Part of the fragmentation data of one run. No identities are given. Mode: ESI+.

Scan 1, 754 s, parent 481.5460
(283.168, 2)
(355.215, 100)
(356.173, 25)
(357.222, 3)
(453.346, 23)
(463.293, 2)

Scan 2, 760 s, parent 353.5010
(165.084, 35)
(183.022, 51)
(207.047, 4)
(225.990, 7)
(233.178, 65)
(263.272, 23)
(267.085, 42)
(270.303, 15)
(281.334, 32)
(283.923, 4)
(295.209, 9)
(296.105, 32)
(301.334, 10)
(302.240, 26)
(306.084, 49)
(317.053, 38)
(319.240, 22)
(333.022, 29)
(334.101, 36)
(335.141, 100)
(336.153, 34)
(337.234, 36)

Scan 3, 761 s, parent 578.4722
(236.086, 100)
(237.049, 11)
(238.104, 12)
(256.111, 10)
(294.103, 16)
(309.128, 8)
(313.248, 13)
(393.428, 9)
(413.197, 13)
(416.174, 10)
(433.239, 13)
(480.367, 9)
(531.235, 11)
(532.164, 11)
(533.598, 9)
(534.377, 15)
(559.330, 15)
(560.316, 23)
(561.265, 12)
(562.349, 15)
(569.272, 11)
(576.387, 10)

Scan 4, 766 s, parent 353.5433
(102.126, 37)
(119.160, 17)
(135.096, 22)
(172.101, 21)
(199.085, 21)
(223.041, 29)
(225.189, 16)
(240.121, 19)
(243.117, 23)
(245.170, 13)
(247.150, 22)
(257.054, 20)
(259.976, 28)
(288.212, 15)
(298.053, 16)
(334.112, 100)
(335.247, 67)
(342.116, 16)

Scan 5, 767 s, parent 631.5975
(313.272, 14)
(317.159, 38)
(318.149, 11)
(319.181, 53)
(320.170, 19)
(335.209, 50)
(336.169, 32)
(337.166, 25)
(349.243, 10)
(351.202, 14)
(361.148, 12)
(452.428, 11)
(559.303, 10)
(561.364, 11)
(575.469, 10)
(586.476, 10)
(595.263, 17)
(612.396, 34)
(613.327, 100)
(613.479, 19)
(614.373, 34)
(615.374, 29)

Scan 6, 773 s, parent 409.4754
(169.053, 12)
(171.093, 26)
(173.078, 16)
(201.152, 22)
(207.083, 12)
(211.129, 28)
(213.182, 17)
(225.092, 11)
(229.130, 100)
(230.154, 17)
(231.120, 12)
(265.174, 13)
(267.149, 36)
(269.195, 11)
(283.122, 18)
(285.144, 23)
(321.227, 15)
(339.164, 35)
(340.197, 14)
(351.244, 18)
(391.253, 80)
(392.306, 22)

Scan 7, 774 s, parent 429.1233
(241.188, 7)
(257.162, 5)
(269.190, 10)
(283.239, 7)
(285.198, 9)
(287.164, 12)
(301.141, 7)
(303.158, 5)
(309.253, 6)
(311.250, 11)
(313.273, 4)
(315.215, 6)
(327.252, 5)
(341.322, 5)
(365.263, 11)
(383.269, 33)
(393.286, 50)
(394.334, 5)
(409.279, 17)
(410.289, 8)
(411.283, 100)
(412.253, 9)

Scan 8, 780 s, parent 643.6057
(239.107, 1)
(317.181, 6)
(318.185, 2)
(329.188, 7)
(331.236, 100)
(332.250, 16)
(333.197, 14)
(334.161, 2)
(335.187, 49)
(336.130, 13)
(337.269, 8)
(351.162, 7)
(365.098, 2)
(375.272, 2)
(389.208, 2)
(458.263, 2)
(515.162, 2)
(569.303, 1)
(607.366, 2)
(625.385, 2)
(626.388, 3)
(627.275, 2)

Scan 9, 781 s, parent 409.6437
(201.099, 13)
(209.089, 20)
(211.162, 13)
(223.109, 12)
(227.099, 12)
(229.138, 15)
(243.037, 19)
(249.130, 22)
(250.145, 21)
(257.106, 13)
(265.145, 21)
(266.158, 23)
(267.162, 60)
(283.138, 35)
(284.168, 100)
(285.166, 89)
(351.191, 17)
(362.304, 12)
(365.215, 17)
(390.260, 17)
(391.278, 72)
(392.265, 14)

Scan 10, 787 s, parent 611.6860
(297.142, 12)
(298.201, 3)
(299.159, 100)
(300.116, 24)
(301.211, 14)
(302.151, 4)
(317.239, 18)
(320.179, 3)
(326.243, 4)
(333.176, 31)
(335.185, 96)
(336.133, 22)
(337.236, 8)
(487.084, 3)
(541.366, 3)
(553.355, 3)
(567.405, 3)
(568.185, 2)
(576.409, 3)
(592.158, 3)
(593.398, 2)
(595.386, 6)

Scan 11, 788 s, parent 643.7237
(239.127, 24)
(315.247, 27)
(329.212, 20)
(331.192, 80)
(332.154, 21)
(333.152, 30)
(335.155, 38)
(337.267, 18)
(349.115, 25)
(351.168, 41)
(412.178, 19)
(415.189, 23)
(459.266, 25)
(559.194, 27)
(605.334, 18)
(606.224, 18)
(607.376, 34)
(624.056, 21)
(624.319, 28)
(625.323, 100)
(626.481, 36)
(627.380, 51)

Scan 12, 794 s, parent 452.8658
(184.147, 2)
(310.324, 10)
(311.249, 1)
(312.357, 100)
(313.345, 19)
(314.323, 2)
(434.481, 1)

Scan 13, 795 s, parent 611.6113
(199.993, 9)
(285.121, 9)
(293.199, 16)
(295.171, 8)
(297.174, 13)
(299.199, 100)
(300.214, 13)
(301.121, 17)
(317.152, 16)
(333.228, 13)
(335.224, 92)
(337.187, 16)
(356.380, 13)
(463.184, 10)
(464.271, 33)
(477.397, 9)
(478.291, 9)
(583.610, 8)
(592.493, 24)
(593.352, 35)
(594.266, 10)
(595.290, 40)

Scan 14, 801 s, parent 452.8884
(172.162, 7)
(184.200, 9)
(213.136, 2)
(295.046, 1)
(310.367, 11)
(311.316, 3)
(312.343, 100)
(313.362, 25)
(314.375, 2)
(389.205, 1)
(391.242, 3)
(392.340, 2)
(409.299, 2)
(412.085, 1)
(413.232, 1)
(413.741, 1)
(415.147, 1)
(433.014, 1)
(433.297, 2)
(435.214, 1)
(436.195, 1)
(450.148, 2)

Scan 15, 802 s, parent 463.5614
(185.012, 8)
(296.084, 4)
(307.165, 5)
(319.212, 9)
(355.192, 100)
(356.227, 13)
(361.287, 5)
(391.199, 5)
(395.266, 5)
(403.213, 6)
(406.283, 5)
(415.178, 4)
(417.316, 50)
(418.358, 22)
(419.219, 4)
(421.170, 4)
(430.272, 4)
(444.224, 30)
(445.284, 29)
(445.445, 5)
(446.301, 8)
(447.313, 11)

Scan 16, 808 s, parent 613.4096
(293.261, 1)
(317.176, 11)
(318.247, 2)
(319.258, 3)
(333.180, 1)
(335.196, 100)
(336.166, 17)
(337.181, 10)
(338.219, 2)
(595.308, 1)
(597.451, 2)

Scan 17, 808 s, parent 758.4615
(333.276, 2)
(361.235, 10)
(362.170, 2)
(363.187, 21)
(364.171, 4)
(460.273, 16)
(461.257, 4)
(462.265, 100)
(463.259, 24)
(465.110, 1)
(501.250, 1)
(551.166, 1)
(721.346, 1)
(738.384, 1)
(739.455, 3)
(740.150, 1)
(740.478, 1)

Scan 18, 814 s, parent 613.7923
(299.181, 100)
(300.158, 23)
(301.207, 49)
(302.178, 9)
(317.202, 11)
(318.263, 2)
(319.250, 12)
(320.245, 2)
(335.201, 92)
(336.233, 19)
(337.229, 70)
(338.240, 12)
(540.304, 2)

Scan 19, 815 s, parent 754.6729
(343.152, 11)
(361.216, 42)
(363.177, 30)
(458.280, 13)
(460.252, 100)
(461.275, 21)
(462.302, 54)
(474.288, 8)
(476.167, 21)
(478.274, 10)
(613.409, 77)
(614.358, 26)
(615.419, 10)
(653.392, 9)
(655.474, 10)
(708.183, 9)
(717.379, 8)
(734.538, 16)
(735.044, 7)
(735.513, 16)
(736.455, 19)
(737.365, 8)

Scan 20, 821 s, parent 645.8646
(251.993, 16)
(313.150, 15)
(331.204, 28)
(333.224, 48)
(335.172, 43)
(336.106, 16)
(337.254, 32)
(351.211, 20)
(379.119, 13)
(385.222, 15)
(449.280, 12)
(481.233, 14)
(500.343, 90)
(501.360, 48)
(546.347, 16)
(585.251, 14)
(601.336, 24)
(603.330, 34)
(613.263, 18)
(627.389, 52)
(628.292, 20)
(629.382, 100)

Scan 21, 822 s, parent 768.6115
(361.198, 22)
(362.261, 7)
(452.167, 5)
(458.294, 15)
(460.270, 100)
(461.255, 18)
(462.257, 5)
(467.386, 6)
(491.349, 5)
(513.323, 9)
(597.322, 5)
(629.334, 12)
(699.006, 5)
(723.029, 5)
(731.281, 7)
(732.286, 9)
(748.404, 10)
(749.293, 7)
(749.548, 7)
(750.342, 11)
(750.566, 12)
(766.505, 6)

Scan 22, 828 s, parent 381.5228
(110.926, 10)
(121.083, 15)
(137.147, 89)
(173.084, 46)
(189.990, 10)
(194.147, 38)
(205.084, 21)
(228.177, 11)
(256.167, 4)
(297.272, 79)
(307.272, 19)
(323.084, 10)
(334.116, 100)
(334.680, 9)
(336.303, 38)
(355.804, 60)
(363.265, 78)
(363.928, 33)
(364.216, 24)

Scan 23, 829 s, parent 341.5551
(109.101, 77)
(111.144, 41)
(117.104, 19)
(123.111, 100)
(137.107, 19)
(151.961, 8)
(173.085, 9)
(176.991, 7)
(177.182, 7)
(187.123, 7)
(201.164, 8)
(222.866, 14)
(228.116, 9)
(228.869, 15)
(258.106, 9)
(264.085, 7)
(266.964, 37)
(267.248, 13)
(283.118, 9)
(285.244, 34)
(308.897, 12)
(329.409, 32)

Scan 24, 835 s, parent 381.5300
(138.085, 24)
(151.100, 24)
(171.116, 30)
(172.957, 35)
(183.959, 26)
(192.960, 33)
(205.178, 31)
(213.138, 40)
(220.116, 27)
(223.147, 39)
(251.147, 40)
(267.334, 28)
(268.084, 34)
(269.303, 28)
(270.241, 23)
(310.201, 45)
(335.130, 27)
(338.311, 51)
(339.244, 94)
(361.991, 39)
(363.186, 100)
(364.298, 34)

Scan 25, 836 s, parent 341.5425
(105.009, 25)
(109.146, 29)
(110.091, 26)
(123.117, 37)
(125.059, 21)
(137.116, 24)
(159.095, 25)
(167.038, 27)
(195.169, 33)
(215.116, 18)
(228.991, 19)
(243.303, 29)
(267.217, 32)
(267.710, 25)
(285.267, 100)
(286.209, 19)
(296.233, 23)
(299.209, 39)
(309.007, 43)
(322.215, 32)
(322.391, 26)
(323.228, 52)

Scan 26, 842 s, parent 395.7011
(197.195, 5)
(213.175, 5)
(237.185, 5)
(241.137, 11)
(251.161, 31)
(253.207, 7)
(265.184, 6)
(269.215, 39)
(270.177, 6)
(271.218, 13)
(283.254, 7)
(293.198, 37)
(294.174, 6)
(297.230, 6)
(307.215, 16)
(311.224, 100)
(312.204, 23)
(325.207, 18)
(335.222, 8)
(337.271, 5)
(377.303, 87)
(378.298, 21)

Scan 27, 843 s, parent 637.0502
(321.135, 45)
(322.196, 17)
(337.123, 36)
(337.309, 21)
(338.235, 29)
(339.170, 40)
(341.294, 22)
(393.364, 20)
(457.262, 30)
(485.254, 32)
(486.169, 24)
(491.297, 24)
(495.316, 17)
(505.278, 24)
(589.392, 18)
(601.348, 31)
(603.263, 17)
(607.350, 35)
(617.283, 32)
(618.388, 50)
(619.428, 100)
(620.493, 73)

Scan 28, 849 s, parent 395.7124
(213.175, 6)
(241.180, 13)
(251.129, 27)
(252.111, 6)
(269.168, 35)
(270.165, 6)
(271.167, 8)
(283.236, 12)
(293.200, 27)
(294.230, 7)
(295.147, 8)
(297.163, 7)
(307.189, 12)
(308.240, 8)
(311.194, 100)
(312.224, 25)
(325.219, 15)
(326.254, 9)
(367.323, 7)
(376.295, 14)
(377.274, 79)
(378.319, 19)

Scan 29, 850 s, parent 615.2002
(245.161, 5)
(293.195, 79)
(294.216, 16)
(295.217, 4)
(299.242, 7)
(301.212, 57)
(302.194, 15)
(319.214, 18)
(335.225, 8)
(337.241, 100)
(338.214, 13)
(566.896, 6)
(567.308, 12)
(568.295, 7)
(577.304, 10)
(584.465, 4)
(585.257, 9)
(585.456, 4)
(595.386, 65)
(596.368, 39)
(597.404, 22)
(598.421, 9)

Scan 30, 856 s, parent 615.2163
(293.211, 49)
(295.196, 23)
(299.309, 15)
(301.182, 74)
(317.182, 25)
(319.170, 29)
(335.212, 33)
(337.192, 100)
(338.233, 20)
(567.231, 11)
(569.346, 16)
(577.389, 29)
(579.378, 15)
(584.791, 11)
(587.288, 16)
(595.366, 48)
(596.358, 30)
(597.409, 70)
(598.136, 14)
(598.437, 21)
(599.394, 28)
(613.320, 14)

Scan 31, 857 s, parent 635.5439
(315.174, 20)
(321.244, 14)
(335.190, 33)
(337.258, 15)
(411.178, 15)
(439.309, 17)
(463.265, 25)
(491.368, 16)
(495.374, 41)
(505.298, 22)
(523.393, 14)
(599.453, 20)
(601.442, 22)
(607.284, 26)
(608.311, 22)
(609.326, 38)
(615.446, 52)
(616.404, 38)
(617.343, 65)
(618.327, 36)
(619.239, 27)
(633.450, 100)

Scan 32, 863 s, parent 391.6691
(113.034, 9)
(120.923, 1)
(149.007, 100)
(149.983, 8)
(166.984, 26)
(167.963, 3)
(249.157, 1)
(259.944, 5)
(260.903, 5)
(278.708, 8)
(279.057, 28)
(280.096, 5)
(281.134, 2)
(375.255, 1)

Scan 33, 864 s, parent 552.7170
(264.174, 2)
(267.093, 3)
(282.289, 8)
(283.286, 2)
(293.119, 1)
(296.308, 100)
(297.273, 25)
(298.271, 2)
(299.370, 1)
(300.287, 19)
(301.173, 3)
(452.303, 1)
(509.139, 2)
(516.263, 2)
(533.270, 1)
(534.416, 11)
(534.777, 3)
(535.281, 2)
(535.648, 2)
(536.650, 2)
(542.245, 2)
(543.367, 1)

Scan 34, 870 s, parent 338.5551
(109.146, 10)
(111.106, 8)
(121.130, 9)
(125.121, 5)
(135.135, 11)
(139.074, 6)
(149.097, 13)
(151.157, 6)
(163.129, 9)
(177.179, 13)
(181.165, 4)
(191.120, 9)
(198.164, 6)
(205.210, 6)
(219.215, 5)
(221.213, 4)
(226.152, 5)
(254.222, 6)
(303.266, 100)
(304.286, 21)
(321.310, 97)
(322.313, 16)

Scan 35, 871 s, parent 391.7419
(113.092, 10)
(149.026, 100)
(149.958, 11)
(166.949, 24)
(175.164, 6)
(195.061, 5)
(225.203, 5)
(237.079, 9)
(249.159, 9)
(253.145, 9)
(259.837, 5)
(260.190, 6)
(260.799, 10)
(267.114, 9)
(268.147, 86)
(269.164, 29)
(278.267, 5)
(279.010, 54)
(280.101, 5)
(281.117, 5)
(362.282, 6)
(373.301, 6)

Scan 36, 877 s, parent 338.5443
(109.144, 5)
(111.123, 5)
(121.084, 6)
(123.118, 4)
(125.125, 5)
(135.084, 12)
(137.146, 4)
(149.109, 11)
(151.059, 4)
(163.135, 11)
(177.157, 4)
(191.120, 7)
(205.174, 6)
(226.226, 5)
(240.215, 9)
(254.191, 4)
(268.204, 7)
(282.276, 8)
(303.270, 100)
(304.274, 26)
(321.290, 93)
(322.266, 18)

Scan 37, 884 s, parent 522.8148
(151.147, 3)
(221.084, 2)
(227.053, 2)
(270.300, 72)
(271.329, 16)
(296.246, 6)
(298.317, 100)
(299.254, 13)
(300.350, 3)
(308.911, 2)
(337.186, 4)
(403.491, 3)
(412.173, 9)
(434.343, 2)
(437.273, 2)
(461.437, 3)
(463.356, 4)
(477.255, 4)
(484.178, 3)
(491.104, 4)
(503.374, 7)
(505.367, 5)

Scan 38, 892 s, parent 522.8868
(257.126, 17)
(259.150, 13)
(265.191, 20)
(268.242, 20)
(270.275, 77)
(277.215, 20)
(283.143, 22)
(296.292, 15)
(298.360, 100)
(377.307, 29)
(379.323, 23)
(396.087, 14)
(398.071, 14)
(405.296, 26)
(412.235, 21)
(453.196, 15)
(463.248, 19)
(490.178, 20)
(503.297, 39)
(504.346, 23)
(505.336, 41)
(514.773, 14)

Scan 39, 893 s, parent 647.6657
(235.026, 6)
(309.161, 5)
(311.137, 5)
(347.182, 7)
(363.226, 4)
(367.230, 5)
(385.198, 21)
(391.280, 4)
(441.275, 44)
(442.307, 9)
(475.297, 8)
(490.372, 4)
(492.380, 4)
(513.284, 9)
(584.114, 4)
(591.335, 33)
(592.365, 6)
(601.307, 7)
(603.284, 10)
(604.266, 5)
(629.352, 11)
(645.461, 100)

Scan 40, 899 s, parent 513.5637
(256.190, 29)
(283.082, 19)
(284.233, 25)
(295.084, 32)
(306.344, 20)
(325.209, 23)
(327.081, 100)
(327.298, 40)
(328.123, 36)
(374.246, 23)
(396.268, 35)
(443.152, 26)
(446.768, 33)
(451.388, 63)
(467.331, 29)
(469.110, 20)
(476.108, 25)
(476.411, 35)
(494.329, 29)
(495.298, 64)
(496.288, 33)
(496.558, 34)

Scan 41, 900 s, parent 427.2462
(163.046, 37)
(177.160, 37)
(191.053, 36)
(214.803, 23)
(215.087, 46)
(219.022, 27)
(244.085, 44)
(273.117, 27)
(274.116, 26)
(280.990, 53)
(311.115, 40)
(324.348, 50)
(359.211, 28)
(377.178, 56)
(379.303, 60)
(382.403, 34)
(386.147, 39)
(407.283, 100)
(408.126, 49)
(409.311, 26)
(410.338, 31)
(425.330, 71)

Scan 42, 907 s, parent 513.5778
(203.142, 19)
(221.179, 23)
(226.970, 24)
(245.104, 19)
(255.997, 24)
(256.263, 23)
(283.189, 42)
(327.138, 100)
(413.264, 22)
(444.256, 36)
(446.031, 20)
(446.297, 23)
(458.283, 28)
(467.412, 18)
(469.367, 43)
(471.370, 27)
(472.343, 18)
(476.039, 66)
(477.172, 37)
(495.364, 95)
(496.314, 57)
(497.365, 18)

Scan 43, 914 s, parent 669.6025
(311.219, 12)
(316.123, 11)
(333.058, 20)
(355.013, 25)
(411.325, 13)
(445.208, 100)
(446.175, 18)
(512.514, 12)
(528.328, 13)
(530.457, 11)
(541.035, 15)
(544.710, 11)
(557.356, 86)
(558.278, 22)
(603.402, 11)
(624.151, 13)
(633.444, 40)
(650.321, 16)
(651.450, 15)
(652.291, 12)
(653.421, 15)
(667.503, 57)

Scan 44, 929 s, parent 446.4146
(149.128, 5)
(161.099, 4)
(177.084, 3)
(232.990, 6)
(243.171, 13)
(261.187, 18)
(307.158, 4)
(308.830, 9)
(310.840, 8)
(311.257, 3)
(378.697, 4)
(379.098, 11)
(393.251, 4)
(395.358, 3)
(399.200, 5)
(411.312, 5)
(426.343, 4)
(427.298, 10)
(428.298, 100)
(429.293, 44)
(430.274, 8)
(444.324, 18)

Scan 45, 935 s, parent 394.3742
(134.093, 37)
(135.053, 5)
(199.130, 8)
(211.112, 9)
(213.089, 4)
(225.149, 4)
(227.163, 5)
(251.155, 6)
(253.195, 4)
(267.141, 19)
(268.141, 100)
(269.173, 36)
(270.121, 6)
(283.154, 6)
(291.157, 5)
(309.151, 7)
(322.230, 6)
(323.227, 18)
(324.262, 5)
(335.194, 14)
(336.270, 5)
(375.199, 4)

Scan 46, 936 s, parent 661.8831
(218.064, 4)
(336.158, 16)
(405.165, 47)
(406.236, 9)
(449.233, 5)
(452.147, 2)
(489.332, 100)
(490.335, 27)
(491.419, 3)
(495.235, 22)
(503.207, 2)
(504.492, 2)
(509.524, 2)
(549.213, 9)
(551.282, 41)
(551.717, 2)
(566.210, 4)
(586.368, 2)
(593.397, 2)
(607.255, 9)
(607.355, 2)
(631.803, 2)

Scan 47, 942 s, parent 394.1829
(134.088, 11)
(199.051, 3)
(211.080, 5)
(223.178, 4)
(225.083, 3)
(241.081, 3)
(249.114, 4)
(251.120, 3)
(253.182, 6)
(265.180, 6)
(267.128, 24)
(268.112, 100)
(269.128, 44)
(270.152, 6)
(283.203, 4)
(291.219, 4)
(309.136, 9)
(322.212, 6)
(323.185, 5)
(335.216, 14)
(336.245, 7)
(375.249, 4)

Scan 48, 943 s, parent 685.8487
(243.053, 23)
(256.209, 26)
(295.228, 47)
(428.458, 18)
(495.303, 44)
(505.334, 8)
(513.306, 12)
(515.424, 17)
(599.585, 16)
(619.303, 14)
(637.551, 7)
(640.278, 100)
(641.218, 36)
(641.454, 6)
(647.304, 27)
(657.335, 6)
(665.491, 48)
(666.148, 19)
(667.272, 28)
(667.685, 7)
(668.466, 12)
(669.342, 13)

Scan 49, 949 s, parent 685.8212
(197.049, 3)
(219.209, 51)
(267.333, 11)
(287.052, 20)
(318.302, 11)
(431.221, 29)
(445.114, 16)
(515.459, 23)
(530.772, 19)
(548.615, 100)
(557.084, 34)
(587.397, 65)
(612.241, 18)
(640.262, 48)
(641.427, 9)
(646.489, 14)
(651.446, 67)
(666.584, 20)
(667.428, 63)
(668.338, 77)
(675.146, 12)

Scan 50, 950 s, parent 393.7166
(134.077, 25)
(135.090, 4)
(187.102, 5)
(199.084, 10)
(211.074, 6)
(213.140, 7)
(225.191, 4)
(239.104, 4)
(251.182, 5)
(267.170, 32)
(268.145, 100)
(269.156, 42)
(270.171, 6)
(283.211, 4)
(297.154, 4)
(309.195, 6)
(322.154, 10)
(323.279, 7)
(335.249, 19)
(337.227, 12)
(375.249, 8)
(377.270, 4)

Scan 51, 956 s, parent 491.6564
(147.102, 2)
(163.081, 5)
(175.112, 2)
(181.165, 1)
(185.116, 2)
(193.082, 1)
(207.068, 5)
(217.152, 3)
(241.178, 9)
(242.180, 4)
(243.207, 1)
(259.190, 22)
(260.126, 4)
(277.188, 25)
(278.230, 3)
(295.118, 3)
(353.332, 2)
(377.353, 8)
(378.272, 2)
(473.424, 100)
(474.440, 27)
(475.436, 3)

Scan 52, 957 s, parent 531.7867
(195.111, 30)
(203.053, 22)
(323.222, 17)
(339.179, 20)
(349.106, 100)
(359.270, 28)
(362.836, 37)
(373.428, 50)
(375.180, 24)
(397.022, 23)
(421.272, 40)
(431.171, 36)
(446.709, 33)
(457.428, 19)
(476.298, 18)
(481.491, 29)
(486.335, 20)
(490.397, 24)
(502.397, 32)
(513.297, 24)
(513.536, 60)
(514.453, 23)

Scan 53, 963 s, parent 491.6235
(163.113, 3)
(171.078, 2)
(189.072, 2)
(193.209, 2)
(207.065, 3)
(217.155, 3)
(231.137, 2)
(241.181, 8)
(259.201, 20)
(260.234, 4)
(277.202, 20)
(278.217, 3)
(295.196, 2)
(353.302, 2)
(377.224, 5)
(378.251, 2)
(381.174, 2)
(445.262, 2)
(447.087, 3)
(473.420, 100)
(474.374, 26)
(474.518, 3)

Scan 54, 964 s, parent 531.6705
(291.121, 18)
(337.190, 25)
(344.996, 17)
(345.192, 20)
(347.267, 16)
(349.180, 100)
(350.178, 21)
(359.178, 13)
(394.694, 13)
(405.367, 13)
(433.345, 12)
(462.991, 12)
(463.731, 28)
(464.408, 20)
(469.308, 13)
(484.219, 13)
(485.296, 21)
(487.362, 15)
(512.430, 19)
(513.190, 21)
(513.406, 19)
(515.300, 79)

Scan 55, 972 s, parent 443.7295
(165.023, 7)
(173.022, 10)
(201.069, 10)
(228.007, 8)
(229.135, 7)
(261.032, 100)
(269.088, 11)
(281.178, 10)
(285.275, 11)
(308.727, 8)
(353.740, 7)
(385.339, 14)
(393.234, 24)
(397.194, 14)
(399.226, 10)
(399.773, 11)
(401.420, 7)
(406.990, 8)
(409.235, 8)
(424.211, 9)
(426.270, 9)
(427.305, 76)

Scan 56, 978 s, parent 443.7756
(149.084, 6)
(162.928, 5)
(189.087, 6)
(261.079, 100)
(262.041, 8)
(266.053, 5)
(302.053, 6)
(308.812, 15)
(328.278, 5)
(331.142, 6)
(343.193, 4)
(346.226, 5)
(371.184, 7)
(379.006, 7)
(385.178, 5)
(397.250, 11)
(398.368, 5)
(399.206, 9)
(400.266, 5)
(425.150, 6)
(426.329, 17)
(427.330, 21)

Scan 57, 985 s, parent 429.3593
(151.076, 19)
(163.058, 36)
(165.101, 100)
(166.135, 33)
(191.032, 18)
(205.042, 22)
(226.858, 25)
(261.049, 45)
(262.098, 14)
(271.108, 15)
(301.089, 17)
(302.075, 20)
(309.212, 24)
(311.327, 50)
(315.052, 17)
(362.806, 29)
(383.248, 12)
(401.328, 23)
(402.319, 13)
(409.289, 26)
(410.269, 27)
(411.249, 42)

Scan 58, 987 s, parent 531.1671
(195.049, 28)
(242.912, 17)
(251.079, 16)
(315.098, 36)
(316.144, 11)
(317.267, 15)
(335.260, 11)
(349.153, 100)
(359.217, 16)
(362.661, 11)
(363.252, 14)
(388.788, 13)
(395.299, 14)
(409.148, 11)
(420.299, 12)
(471.345, 14)
(481.424, 12)
(483.313, 20)
(485.308, 14)
(511.355, 38)
(515.362, 43)
(529.379, 14)

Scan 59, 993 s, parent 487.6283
(163.070, 8)
(233.105, 7)
(275.106, 7)
(293.121, 11)
(303.159, 8)
(305.118, 100)
(306.129, 7)
(315.267, 6)
(317.189, 6)
(352.811, 8)
(396.183, 7)
(429.200, 6)
(430.317, 10)
(441.290, 36)
(442.182, 11)
(443.247, 6)
(468.393, 8)
(469.325, 14)
(470.656, 6)
(471.292, 11)
(478.317, 6)
(485.416, 10)

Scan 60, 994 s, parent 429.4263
(165.024, 32)
(166.105, 26)
(193.160, 27)
(226.849, 22)
(245.191, 20)
(261.122, 100)
(309.297, 54)
(311.294, 94)
(316.115, 22)
(324.280, 28)
(325.377, 29)
(351.339, 27)
(359.124, 25)
(362.830, 24)
(367.242, 20)
(383.326, 34)
(409.238, 39)
(410.238, 54)
(411.218, 59)
(411.385, 22)
(412.319, 34)
(427.273, 25)

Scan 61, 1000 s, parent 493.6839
(159.147, 3)
(165.103, 2)
(167.094, 2)
(173.086, 3)
(219.149, 3)
(243.184, 31)
(244.165, 9)
(261.189, 43)
(262.195, 12)
(263.191, 2)
(279.198, 25)
(280.250, 3)
(313.023, 2)
(313.266, 4)
(361.208, 1)
(363.181, 4)
(381.236, 8)
(382.183, 1)
(474.806, 6)
(475.374, 100)
(476.359, 21)
(477.191, 2)

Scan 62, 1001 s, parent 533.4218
(228.180, 19)
(233.116, 14)
(254.209, 21)
(279.053, 15)
(287.835, 13)
(340.084, 19)
(349.108, 14)
(360.147, 16)
(375.460, 19)
(391.397, 21)
(395.272, 17)
(412.178, 21)
(423.342, 33)
(436.179, 25)
(458.459, 21)
(467.073, 22)
(487.462, 13)
(489.565, 16)
(515.056, 21)
(515.364, 64)
(517.402, 20)
(531.339, 100)

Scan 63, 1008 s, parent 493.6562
(145.084, 2)
(149.095, 3)
(177.160, 2)
(179.065, 2)
(182.149, 2)
(243.202, 30)
(244.192, 4)
(261.170, 39)
(262.202, 10)
(265.268, 2)
(268.992, 2)
(279.203, 25)
(280.191, 5)
(313.185, 2)
(363.241, 3)
(381.249, 16)
(382.259, 3)
(447.183, 3)
(459.772, 2)
(474.466, 6)
(475.425, 100)
(476.413, 19)

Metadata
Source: Fungi
Instrument: amaZon X
Preparation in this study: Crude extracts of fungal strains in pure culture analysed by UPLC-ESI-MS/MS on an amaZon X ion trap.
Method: UPLC-ESI-MS/MS, amaZon X
Material: crude extract of pure fungal culture
Setting: root endosphere isolate
Title: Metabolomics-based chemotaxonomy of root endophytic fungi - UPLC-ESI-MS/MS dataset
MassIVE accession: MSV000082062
